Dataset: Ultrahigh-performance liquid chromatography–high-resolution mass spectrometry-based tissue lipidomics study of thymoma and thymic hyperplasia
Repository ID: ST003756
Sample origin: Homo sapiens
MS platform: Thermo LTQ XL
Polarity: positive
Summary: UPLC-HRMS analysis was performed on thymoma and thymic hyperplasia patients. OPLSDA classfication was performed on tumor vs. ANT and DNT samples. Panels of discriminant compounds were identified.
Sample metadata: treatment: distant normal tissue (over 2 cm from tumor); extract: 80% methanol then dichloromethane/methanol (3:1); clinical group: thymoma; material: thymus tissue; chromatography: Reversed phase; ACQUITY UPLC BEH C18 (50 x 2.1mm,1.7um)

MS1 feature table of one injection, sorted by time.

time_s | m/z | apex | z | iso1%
1019 | 875.949 | 1.5e4 | - | -
1019 | 212.195 | 1.4e4 | - | -
1019 | 901.058 | 1.3e4 | - | -
1019 | 874.536 | 1.3e4 | 2 | 111
1019 | 874.483 | 1.1e4 | - | -
1019 | 218.824 | 1.1e4 | - | -
1019 | 487.037 | 1.1e4 | - | -
1019 | 196.927 | 9.4e3 | - | -
1019 | 256.175 | 7.5e3 | - | -
1019 | 603.489 | 6.6e3 | - | -
1020 | 895.712 | 2.8e4 | 1 | 61
1020 | 852.776 | 2.2e4 | - | -
1020 | 921.725 | 2.1e4 | 1 | 62
1020 | 429.228 | 2.1e4 | - | -
1020 | 875.626 | 1.6e4 | - | -
1020 | 965.757 | 1.4e4 | - | -
1020 | 601.468 | 1.2e4 | - | -
1020 | 901.077 | 1.1e4 | - | -
1020 | 196.766 | 1.1e4 | - | -
1020 | 198.725 | 1.1e4 | - | -
1020 | 221.915 | 1.1e4 | - | -
1020 | 875.102 | 9.7e3 | 2 | 145
1020 | 918.806 | 8.4e3 | - | -
1020 | 1142.270 | 7.9e3 | - | -
1020 | 755.204 | 6.4e3 | - | -
1020 | 282.128 | 6.4e3 | - | -
1021 | 103.316 | 6.4e4 | - | -
1021 | 283.741 | 4.2e4 | - | -
1021 | 848.728 | 3.7e4 | - | -
1021 | 198.732 | 3.1e4 | - | -
1021 | 879.807 | 2.5e4 | - | -
1021 | 874.597 | 2.1e4 | 3 | 105
1021 | 883.767 | 1.6e4 | - | -
1021 | 874.999 | 1.4e4 | - | -
1021 | 881.744 | 1.4e4 | - | -
1021 | 907.758 | 1.4e4 | - | -
1021 | 241.442 | 1.1e4 | - | -
1021 | 875.177 | 1.1e4 | - | -
1021 | 867.322 | 6.5e3 | - | -
1021 | 828.713 | 6.2e3 | - | -
1021 | 524.449 | 6.1e3 | - | -
1022 | 905.751 | 4.8e4 | - | -
1022 | 196.848 | 3.9e4 | - | -
1022 | 853.723 | 2.9e4 | 1 | 45
1022 | 198.729 | 2.4e4 | - | -
1022 | 856.773 | 9.9e3 | 1 | 70
1022 | 875.092 | 9.5e3 | 2 | 149
1022 | 928.874 | 8.3e3 | - | -
1022 | 114.065 | 7.2e3 | - | -
1023 | 849.748 | 2.9e4 | - | -
1023 | 902.866 | 1.8e4 | - | -
1024 | 100.537 | 1.5e4 | - | -
1024 | 978.845 | 1.5e4 | 1 | 48
1024 | 928.802 | 1.4e4 | - | -
1024 | 601.484 | 1.1e4 | - | -
1024 | 1115.027 | 1.1e4 | - | -
1024 | 869.699 | 7.3e3 | - | -
1024 | 827.706 | 6.8e3 | - | -
1024 | 302.304 | 5.4e3 | - | -
1025 | 102.981 | 2.7e4 | - | -
1025 | 792.706 | 6.4e3 | - | -
1025 | 782.739 | 5.5e3 | - | -
1026 | 980.859 | 2.7e4 | 1 | 75
1026 | 338.341 | 5.2e3 | - | -
1027 | 931.768 | 4.0e3 | - | -
1027 | 883.710 | 3.2e3 | - | -
1028 | 914.813 | 6.0e4 | 1 | 55
1028 | 942.845 | 1.9e4 | 1 | 80
1028 | 867.737 | 7.1e3 | 1 | 63
1028 | 121.126 | 3.7e3 | - | -
1028 | 125.070 | 3.6e3 | - | -
1029 | 870.753 | 9.9e3 | - | -
1029 | 158.963 | 8.0e3 | - | -
1029 | 101.871 | 5.2e3 | - | -
1029 | 121.118 | 5.0e3 | - | -
1029 | 318.942 | 4.0e3 | - | -
1029 | 224.956 | 3.7e3 | - | -
1029 | 151.096 | 3.3e3 | - | -
1030 | 324.216 | 6.1e4 | 1 | 14
1030 | 893.753 | 6.2e3 | 1 | 53
1030 | 134.986 | 5.8e3 | - | -
1030 | 250.971 | 4.8e3 | - | -
1030 | 228.989 | 4.2e3 | - | -
1030 | 272.937 | 4.0e3 | - | -
1030 | 842.726 | 3.8e3 | - | -
1030 | 176.106 | 3.7e3 | - | -
1031 | 829.722 | 1.4e4 | 1 | 60
1031 | 352.247 | 3.9e3 | - | -
1031 | 845.698 | 3.8e3 | - | -
1032 | 139.122 | 7.5e3 | - | -
1032 | 359.370 | 3.3e3 | - | -
1033 | 824.798 | 6.3e3 | - | -
1033 | 890.847 | 5.5e3 | - | -
1034 | 930.885 | 9.3e3 | - | -
1035 | 877.852 | 3.7e4 | - | -
1035 | 100.761 | 1.3e4 | - | -
1035 | 905.791 | 8.9e3 | - | -
1035 | 961.895 | 5.3e3 | - | -
1035 | 956.860 | 6.5e4 | 1 | 80
1035 | 103.540 | 5.6e4 | - | -
1035 | 897.727 | 2.4e4 | - | -
1035 | 225.707 | 1.7e4 | 2 | 44
1035 | 923.741 | 1.5e4 | 1 | 51
1035 | 103.316 | 1.3e4 | - | -
1035 | 794.916 | 1.2e4 | - | -
1035 | 198.731 | 1.1e4 | - | -
1035 | 198.736 | 9.8e3 | - | -
1035 | 603.487 | 7.2e3 | - | -
1035 | 885.787 | 6.9e3 | - | -
1035 | 604.498 | 5.8e3 | - | -
1035 | 577.440 | 4.7e3 | - | -
1035 | 987.909 | 4.7e3 | - | -
1035 | 986.906 | 4.6e3 | - | -
1036 | 881.753 | 6.1e4 | 1 | 61
1036 | 219.203 | 2.5e4 | 2 | 22
1036 | 273.493 | 1.8e4 | - | -
1036 | 878.778 | 1.5e4 | - | -
1036 | 219.454 | 1.4e4 | - | -
1036 | 854.790 | 1.0e4 | - | -
1036 | 429.243 | 9.5e3 | - | -
1036 | 225.957 | 9.4e3 | - | -
1036 | 905.801 | 8.2e3 | - | -
1036 | 965.791 | 8.1e3 | - | -
1036 | 920.823 | 6.2e3 | - | -
1036 | 241.451 | 6.2e3 | - | -
1036 | 222.419 | 6.1e3 | - | -
1036 | 196.761 | 6.0e3 | - | -
1036 | 198.741 | 4.4e3 | - | -
1036 | 601.479 | 4.1e3 | - | -
1036 | 603.459 | 4.1e3 | - | -
1037 | 876.755 | 5.5e4 | 1 | 59
1037 | 902.766 | 3.5e4 | 1 | 68
1037 | 196.841 | 3.1e4 | - | -
1037 | 283.741 | 2.6e4 | - | -
1037 | 876.928 | 1.7e4 | 1 | 64
1037 | 198.729 | 1.7e4 | - | -
1037 | 876.660 | 1.3e4 | 3 | 98
1037 | 906.812 | 1.1e4 | - | -
1037 | 877.666 | 1.0e4 | - | -
1037 | 903.004 | 7.8e3 | - | -
1037 | 603.472 | 5.3e3 | - | -
1037 | 867.773 | 4.5e3 | - | -
1037 | 190.774 | 4.4e3 | - | -
1037 | 933.785 | 3.0e3 | - | -
1038 | 907.767 | 3.8e4 | 1 | 58
1038 | 832.773 | 1.7e4 | 1 | 57
1038 | 898.730 | 1.5e4 | - | -
1038 | 881.821 | 1.0e4 | - | -
1038 | 603.498 | 9.5e3 | - | -
1038 | 618.105 | 9.3e3 | - | -
1038 | 960.892 | 8.1e3 | - | -
1038 | 877.605 | 7.7e3 | 3 | 142
1038 | 884.803 | 7.0e3 | - | -
1038 | 859.774 | 6.4e3 | - | -
1038 | 1117.040 | 6.4e3 | - | -
1038 | 934.855 | 5.8e3 | - | -
1038 | 196.921 | 5.8e3 | - | -
1038 | 766.689 | 5.8e3 | - | -
1038 | 1142.266 | 4.9e3 | - | -
1038 | 578.488 | 4.5e3 | - | -
1039 | 858.788 | 2.2e4 | - | -
1039 | 855.739 | 2.1e4 | 1 | 66
1040 | 198.733 | 1.2e4 | - | -
1040 | 829.723 | 7.6e3 | - | -
1041 | 784.751 | 4.4e4 | 1 | 51
1041 | 196.844 | 1.5e4 | - | -
1041 | 758.735 | 1.5e4 | 1 | 54
1041 | 502.290 | 1.1e4 | - | -
1041 | 980.860 | 8.8e3 | 1 | 65
1041 | 886.819 | 8.0e3 | - | -
1041 | 724.524 | 5.6e3 | - | -
1041 | 196.765 | 3.0e3 | - | -
1042 | 808.773 | 5.9e3 | 1 | 57
1043 | 916.829 | 5.1e4 | 1 | 57
1043 | 860.803 | 1.2e4 | 1 | 42
1043 | 982.876 | 7.7e3 | 1 | 82
1043 | 888.833 | 6.1e3 | 1 | 68
1043 | 895.770 | 5.0e3 | - | -
1043 | 819.725 | 3.5e3 | - | -
1044 | 944.860 | 2.4e4 | 1 | 58
1045 | 478.290 | 4.8e3 | - | -
1045 | 942.844 | 4.7e3 | - | -
1046 | 924.800 | 8.0e3 | - | -
1046 | 853.763 | 4.2e3 | - | -
1046 | 936.892 | 3.4e3 | - | -
1047 | 196.846 | 9.4e3 | - | -
1047 | 834.788 | 8.2e3 | 1 | 76
1047 | 873.728 | 6.5e3 | 1 | 56
1048 | 857.754 | 1.9e4 | 1 | 56
1048 | 880.799 | 4.8e3 | - | -
1048 | 772.752 | 3.7e3 | - | -
1051 | 103.429 | 2.7e4 | - | -
1051 | 103.540 | 1.4e4 | 3 | 34
1051 | 196.847 | 1.1e4 | - | -
1051 | 984.891 | 8.4e3 | 1 | 64
1051 | 936.803 | 4.4e3 | - | -
1051 | 905.771 | 3.8e3 | - | -
1051 | 384.934 | 3.8e3 | - | -
1051 | 933.827 | 3.2e3 | - | -
1052 | 103.653 | 6.7e4 | - | -
1052 | 103.764 | 3.8e4 | - | -
1052 | 909.784 | 3.3e4 | 1 | 53
1052 | 905.866 | 1.1e4 | - | -
1052 | 925.757 | 9.7e3 | 1 | 57
1052 | 879.854 | 5.3e3 | - | -
1052 | 226.211 | 4.4e3 | - | -
1053 | 100.762 | 5.9e4 | - | -
1053 | 883.769 | 2.2e4 | 1 | 51
1053 | 909.855 | 9.1e3 | - | -
1053 | 935.799 | 4.3e3 | - | -
1053 | 822.787 | 4.1e3 | - | -
1053 | 965.807 | 3.5e3 | - | -
1053 | 948.854 | 3.1e3 | - | -
1054 | 860.803 | 8.6e3 | - | -
1054 | 899.743 | 5.1e3 | 1 | 63
1054 | 794.911 | 4.2e3 | - | -
1055 | 878.844 | 9.2e3 | - | -
1055 | 502.290 | 5.9e3 | 1 | 24
1055 | 429.251 | 4.5e3 | - | -
1056 | 302.304 | 6.7e3 | - | -
1057 | 812.782 | 9.0e3 | 1 | 83
1057 | 881.864 | 4.6e3 | - | -
1058 | 760.751 | 2.9e4 | 1 | 53
1058 | 889.837 | 3.7e3 | - | -
1059 | 862.819 | 8.7e3 | 1 | 52
1059 | 891.853 | 4.2e3 | - | -
1060 | 892.830 | 3.8e4 | - | -
1060 | 920.860 | 2.5e4 | 1 | 57
1060 | 919.848 | 1.6e4 | - | -
1060 | 836.804 | 7.2e3 | 1 | 51
1061 | 947.878 | 8.3e3 | - | -
1061 | 864.835 | 5.2e3 | 1 | 60
1062 | 100.986 | 2.6e4 | - | -
1062 | 885.784 | 1.4e4 | 1 | 53
1062 | 101.098 | 1.3e4 | - | -
1063 | 196.845 | 8.1e3 | - | -
1063 | 806.793 | 4.0e3 | 1 | 53
1064 | 901.757 | 3.3e3 | 1 | 86
1065 | 279.165 | 3.1e3 | - | -
1067 | 960.892 | 5.6e4 | 1 | 63
1067 | 911.798 | 6.7e3 | - | -
1068 | 100.762 | 2.3e4 | - | -
1068 | 103.877 | 1.4e4 | - | -
1068 | 100.874 | 1.2e4 | - | -
1068 | 986.906 | 1.0e4 | 1 | 93
1068 | 912.803 | 6.9e3 | - | -
1071 | 116.143 | 7.4e4 | - | -
1072 | 814.797 | 8.3e3 | - | -
